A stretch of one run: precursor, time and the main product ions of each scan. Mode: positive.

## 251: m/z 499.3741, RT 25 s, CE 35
- 294.8793		100
- 89.0599		86
- 164.9208		67
- 383.8860		48
- 362.8662		47
- 83.9142		47
- 280.2785		45
- 275.8172		40
- 166.9182		40
- 138.1752		39

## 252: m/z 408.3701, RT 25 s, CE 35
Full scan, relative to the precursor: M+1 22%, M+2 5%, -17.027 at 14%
- 195.1232		100
- 196.1260		66
- 83.9390		57
- 130.1102		53
- 220.1714		50
- 157.9796		45

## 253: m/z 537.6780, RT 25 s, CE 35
- 89.0598		100
- 529.5852		42
- 297.2695		42
- 177.1128		39
- 174.7884		33

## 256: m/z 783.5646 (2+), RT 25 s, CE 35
- 173.4575		100
- 1247.7443		11
- 264.2380		9
- 755.9829		9
- 327.7341		9
- 207.7898		9
- 402.5539		8
- 174.0975		8
- 248.4190		7
- 209.7690		7

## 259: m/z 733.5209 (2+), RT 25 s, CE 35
- 173.4577		100
- 147.3607		47
- 147.3507		32
- 975.6701		20
- 337.9831		20
- 935.0775		20
- 995.5518		19
- 147.3702		19
- 1313.3419		19
- 147.3412		19

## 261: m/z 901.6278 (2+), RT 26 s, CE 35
- 173.4606		100
- 603.5349		25
- 1395.5314		12
- 1696.6488		11
- 333.9000		10
- 832.2887		9
- 202.0163		9
- 286.5442		9
- 496.6098		9
- 407.1978		8

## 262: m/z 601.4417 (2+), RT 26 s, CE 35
- 173.4600		100
- 133.0861		30
- 177.1122		16
- 473.0998		9
- 398.5853		9
- 546.1422		9
- 171.2424		8
- 164.9211		7
- 118.1748		7
- 161.1174		7

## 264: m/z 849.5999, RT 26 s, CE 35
- 133.0860		100
- 730.3416		65
- 360.2764		62
- 650.0762		62
- 208.0497		61
- 167.1427		60
- 614.4949		60
- 112.9077		50
- 141.1410		47
- 89.0597		42

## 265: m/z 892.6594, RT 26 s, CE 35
- 724.7883		100
- 279.7089		86
- 668.1599		79
- 284.7522		75
- 135.8831		67
- 103.0395		48
- 96.9830		43

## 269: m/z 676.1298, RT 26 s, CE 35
- 173.4614		100
- 89.0598		27
- 428.9728		17
- 203.3286		17
- 155.0557		16
- 399.6296		15
- 96.6709		14

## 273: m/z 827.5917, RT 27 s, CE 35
- 266.3028		100
- 468.1649		89
- 557.7244		84
- 804.8708		80
- 301.3338		72
- 204.7902		72
- 161.1174		70
- 108.8667		52
- 119.8624		51
- 125.0910		51

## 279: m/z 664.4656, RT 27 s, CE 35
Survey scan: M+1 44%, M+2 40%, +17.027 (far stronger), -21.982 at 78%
- 664.4686		100
- 89.0597		39
- 496.2702		34
- 647.4381		27
- 608.3966		24
- 552.3353		22
- 133.0862		17
- 558.7261		16
- 383.1429		15
- 277.2166		15

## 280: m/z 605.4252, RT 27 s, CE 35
- 605.4247		100
- 346.0645		7
- 602.5197		6
- 555.0499		6
- 309.1278		6
- 274.3185		6

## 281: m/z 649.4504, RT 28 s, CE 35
- 649.4508		100
- 540.5321		9
- 611.1221		8
- 250.9140		8
- 142.0512		7

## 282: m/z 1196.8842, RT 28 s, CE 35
- 1196.8763		100
- 598.9742		87
- 421.0595		84
- 643.2465		79
- 486.5825		70
- 402.8394		67
- 1029.3575		66

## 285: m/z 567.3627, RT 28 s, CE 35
- 345.1103		100
- 133.0863		90
- 257.0579		79
- 471.4344		78
- 137.0915		77
- 90.9364		72
- 157.8631		68

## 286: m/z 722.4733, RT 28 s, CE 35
- 528.4221		100
- 559.8024		94
- 386.9811		92
- 168.8804		89
- 657.2975		89
- 238.0715		87
- 597.6509		82
- 681.0657		79
- 175.8703		78
- 174.8171		75

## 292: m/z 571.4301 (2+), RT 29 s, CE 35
- 173.4583		100
- 133.0861		52
- 177.1122		23
- 555.4398		20
- 368.8232		19
- 390.8168		18
- 371.2290		17
- 221.1386		16
- 300.8976		11
- 1009.6180		11

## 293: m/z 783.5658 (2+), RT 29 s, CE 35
- 173.4588		100
- 1522.0669		15
- 517.4365		9
- 253.0324		9
- 541.3560		9
- 315.5461		9
- 253.1413		9
- 308.2956		8
- 155.8837		8
- 245.3493		8

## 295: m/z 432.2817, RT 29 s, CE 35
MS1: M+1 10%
- 89.0598		100
- 367.3447		52
- 247.8989		51
- 196.7782		51
- 78.9643		51
- 117.1259		50
- 104.8909		45
- 377.1260		44
- 95.9529		44
- 308.6666		44

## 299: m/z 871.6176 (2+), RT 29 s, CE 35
- 173.4575		100
- 857.5620		16
- 770.1854		15
- 576.3881		15
- 640.6868		14
- 983.8919		14
- 976.6544		13
- 400.0841		13
- 301.6949		13
- 205.8377		13

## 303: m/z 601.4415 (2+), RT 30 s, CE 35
- 133.0861		100
- 173.4562		71
- 177.1124		32
- 221.1387		31
- 173.4658		31
- 417.2620		25
- 585.4493		23
- 1106.0903		19
- 416.2582		18
- 213.8106		15

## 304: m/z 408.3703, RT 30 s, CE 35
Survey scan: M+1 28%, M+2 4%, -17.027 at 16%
- 195.1233		100
- 89.0599		79
- 196.1270		61
- 244.7687		41
- 81.8721		39
- 185.8177		34
- 218.7644		33
- 234.2879		32

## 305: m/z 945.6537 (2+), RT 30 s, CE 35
- 173.4566		100
- 173.4662		36
- 1623.3129		12
- 512.3369		11
- 783.8278		11
- 1520.0706		11
- 1108.6193		10
- 1472.8733		10
- 798.3553		10
- 271.7284		9

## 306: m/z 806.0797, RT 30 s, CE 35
- 133.0861		100
- 674.1219		86
- 397.4484		73
- 89.0599		69
- 177.1124		68
- 264.2477		67
- 236.1496		67
- 241.2166		62
- 338.7242		61
- 130.8928		55

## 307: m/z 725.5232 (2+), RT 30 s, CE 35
- 173.4590		100
- 147.3553		45
- 133.0864		25
- 147.3649		25
- 177.1129		21
- 958.3619		20
- 926.1893		17
- 957.9854		17
- 421.8062		16
- 147.3463		16

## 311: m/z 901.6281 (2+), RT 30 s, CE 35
- 173.4644		100
- 173.4553		74
- 1086.1497		38
- 1283.4620		35
- 495.0965		34
- 316.5330		33
- 1368.8781		32
- 603.5386		30
- 368.4972		29
- 667.5497		29

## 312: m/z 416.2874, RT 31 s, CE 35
- 89.0598		100
- 73.0286		48
- 243.8551		48
- 323.1804		46
- 133.0861		45
- 72.8942		44
- 147.9284		43
- 201.9478		40

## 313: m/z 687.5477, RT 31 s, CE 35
- 687.5483		100
- 133.0862		95
- 89.0598		82
- 596.7704		69
- 300.1040		60
- 100.0350		53
- 216.7533		53

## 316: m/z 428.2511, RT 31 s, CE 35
- 287.9229		100
- 428.2479		96
- 307.3345		94
- 320.7949		94
- 103.0390		92
- 297.3513		90
- 165.0309		84
- 402.8484		83

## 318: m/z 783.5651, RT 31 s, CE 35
- 250.0405		100
- 261.0040		92
- 472.2220		89
- 261.3272		82
- 186.9223		82
- 135.9740		78
- 177.1114		76
- 89.0600		71
- 136.1484		58
- 93.0693		43

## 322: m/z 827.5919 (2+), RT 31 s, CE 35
- 173.4608		100
- 571.5405		9
- 474.4978		8
- 227.0538		7
- 187.4959		7
- 341.9293		6
- 214.2484		6
- 178.1304		6
- 168.0933		6
- 260.2493		6

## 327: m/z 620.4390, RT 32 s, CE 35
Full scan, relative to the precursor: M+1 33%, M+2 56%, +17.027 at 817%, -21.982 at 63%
- 620.4434		100
- 133.0861		36
- 89.0598		35
- 603.4119		33
- 277.2169		30
- 177.1118		12
- 233.1902		12
- 155.0919		11
- 427.7125		11

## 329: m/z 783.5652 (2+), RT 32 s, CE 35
- 173.4553		100
- 173.4649		94
- 554.7949		25
- 211.1735		24
- 198.3805		23
- 274.0807		23
- 348.5575		23
- 168.4857		22
- 642.5797		22
- 790.5286		22

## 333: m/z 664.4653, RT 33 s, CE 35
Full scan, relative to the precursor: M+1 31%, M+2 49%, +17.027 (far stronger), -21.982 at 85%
- 664.4686		100
- 277.2169		28
- 496.2696		24
- 89.0597		21
- 133.0861		20
- 647.4373		15
- 233.1910		14
- 121.0650		14
- 440.2088		13
- 608.3983		13

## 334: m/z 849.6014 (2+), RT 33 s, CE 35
- 173.4565		100
- 173.4659		39
- 1652.3790		13
- 468.1594		12
- 1491.7614		11
- 1185.4387		11
- 446.6025		9
- 290.2354		9
- 187.9520		9
- 161.2363		7

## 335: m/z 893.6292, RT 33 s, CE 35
- 133.0861		100
- 252.0659		70
- 529.7312		69
- 704.8557		67
- 223.8505		66
- 727.3008		65
- 325.9544		64
- 285.1013		60
- 368.8547		60
- 154.8339		59

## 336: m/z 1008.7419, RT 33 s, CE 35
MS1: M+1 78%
- 484.1132		100
- 152.8577		69
- 134.1702		68
- 136.9185		61
- 127.9567		61
- 105.0486		60
- 136.8257		59
- 121.0075		57
- 103.1078		53
- 109.0492		51

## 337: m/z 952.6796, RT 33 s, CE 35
- 879.1182		100
- 267.3058		84
- 275.8358		84
- 236.1491		78
- 102.9756		53

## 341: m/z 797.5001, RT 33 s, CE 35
- 462.1342		100
- 299.1318		88
- 357.1617		79
- 318.3718		76
- 165.0118		69
- 89.0598		50
- 94.9233		39
- 97.9343		38

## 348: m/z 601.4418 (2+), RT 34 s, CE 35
- 173.4613		100
- 133.0860		53
- 173.4526		21
- 155.6010		12
- 429.8906		12
- 574.7114		12
- 177.1123		12
- 178.1154		11
- 278.0360		11
- 199.0637		11

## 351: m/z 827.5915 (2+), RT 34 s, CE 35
- 173.4594		100
- 1095.9927		15
- 954.9828		13
- 500.1217		12
- 502.6828		12
- 330.8510		12
- 507.2653		12
- 308.7512		11
- 408.8297		11
- 453.5838		10

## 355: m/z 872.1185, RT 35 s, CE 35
- 484.6683		100
- 372.9122		90
- 490.9448		88
- 187.9299		77
- 211.2378		72
- 193.9943		72
- 133.0861		71
- 188.2339		70
- 153.0076		64
- 125.1392		57

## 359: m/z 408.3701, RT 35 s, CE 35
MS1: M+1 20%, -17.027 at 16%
- 195.1229		100
- 89.0598		94
- 301.1229		43
- 354.7319		37
- 103.0394		36

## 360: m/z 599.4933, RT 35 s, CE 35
- 89.0598		100
- 133.0861		88
- 599.4970		47
- 350.0359		34
- 554.4351		32
- 174.2057		32
- 207.1714		31
- 531.5532		30
- 501.3863		30
- 185.8682		30

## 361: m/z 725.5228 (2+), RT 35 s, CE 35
- 173.4555		100
- 147.3551		97
- 173.4648		89
- 133.0862		55
- 147.3648		51
- 147.3449		46
- 917.2539		36
- 222.4109		34
- 147.3743		33
- 698.0849		31

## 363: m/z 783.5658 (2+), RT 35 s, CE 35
- 173.4614		100
- 591.6813		7
- 855.3424		7
- 133.0856		7
- 442.0476		6
- 210.0537		6
- 148.4857		6
- 357.0453		6
- 203.8185		6
- 172.5251		6

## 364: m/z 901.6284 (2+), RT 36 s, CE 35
- 173.4645		100
- 173.4544		64
- 603.5344		31
- 421.9528		15
- 867.4285		15
- 374.4341		14
- 1521.2847		13
- 456.3379		13
- 247.5435		13
- 199.8400		12

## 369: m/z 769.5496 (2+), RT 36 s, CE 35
- 173.4563		100
- 133.0861		82
- 177.1126		47
- 221.1388		42
- 173.4658		40
- 341.3420		25
- 769.5479		19
- 1256.8992		19
- 761.0351		18
- 1124.8273		16

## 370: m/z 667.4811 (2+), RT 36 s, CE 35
- 173.4596		100
- 133.0862		34
- 669.4160		12
- 177.1125		9
- 738.3560		9
- 1032.7516		9
- 944.1149		8
- 437.6337		8
- 424.6484		8
- 127.1005		8

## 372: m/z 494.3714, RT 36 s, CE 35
- 164.9208		100
- 253.7607		84
- 140.9298		79
- 384.4034		79
- 118.8660		77
- 435.3052		75

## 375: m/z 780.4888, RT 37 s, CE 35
- 562.1392		100
- 606.0525		97
- 593.7897		97
- 403.8134		96
- 240.0524		91
- 311.8797		86
- 143.0331		80
- 138.9321		72
- 183.9431		70
- 126.0027		63

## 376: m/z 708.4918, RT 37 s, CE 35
- 495.2714		100
- 708.5007		76
- 663.4604		70
- 439.2076		62
- 551.3348		46
- 277.2179		36
- 89.0603		35
- 607.3964		34
- 383.1444		27
- 691.4682		19

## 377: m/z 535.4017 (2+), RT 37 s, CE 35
- 173.4570		100
- 133.0860		42
- 173.4665		28
- 177.1120		16
- 221.1389		11
- 178.1158		9
- 789.9725		8
- 444.0252		8
- 413.6492		8
- 813.4601		8

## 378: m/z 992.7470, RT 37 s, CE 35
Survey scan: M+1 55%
- 246.9625		100
- 633.3825		98
- 233.8167		96
- 226.0215		91
- 356.2240		89
- 225.1902		88
- 371.7734		85
- 170.1965		84
- 165.0732		77
- 152.8941		67

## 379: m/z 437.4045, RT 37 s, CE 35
- 164.9210		100
- 368.8241		52
- 340.8370		34
- 384.0782		30
- 393.3208		29
- 395.2420		26
- 160.8784		23

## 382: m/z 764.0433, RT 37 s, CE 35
- 404.6838		100
- 543.1923		89
- 416.3984		83
- 264.7119		78
- 137.9633		63
- 87.8985		43

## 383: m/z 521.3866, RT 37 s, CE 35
- 89.0600		100
- 133.0861		95
- 226.8431		89
- 229.0064		80

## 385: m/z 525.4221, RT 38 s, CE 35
- 89.0597		100
- 133.0861		80
- 164.9208		53
- 306.8516		45
- 71.0855		43
- 461.7194		35
- 242.2868		34
- 98.9315		33
- 511.1187		32
- 119.8941		32

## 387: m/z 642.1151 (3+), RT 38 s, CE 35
- 173.4589		100
- 996.9691		18
- 177.1125		15
- 415.2552		15
- 241.2163		14
- 1489.5841		13
- 975.5434		12
- 563.8158		12
- 170.2225		11
- 689.5930		10

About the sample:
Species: Homo sapiens
Acquired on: Obitrap ID-X Tribrid
Sample: material: tibial bone; decomposition stage: Fresh; clinical group: deceased body donor; method: reversed-phase C18, positive ESI, lipidomics; time: 2-10 days (fresh, pre-placement)
Project: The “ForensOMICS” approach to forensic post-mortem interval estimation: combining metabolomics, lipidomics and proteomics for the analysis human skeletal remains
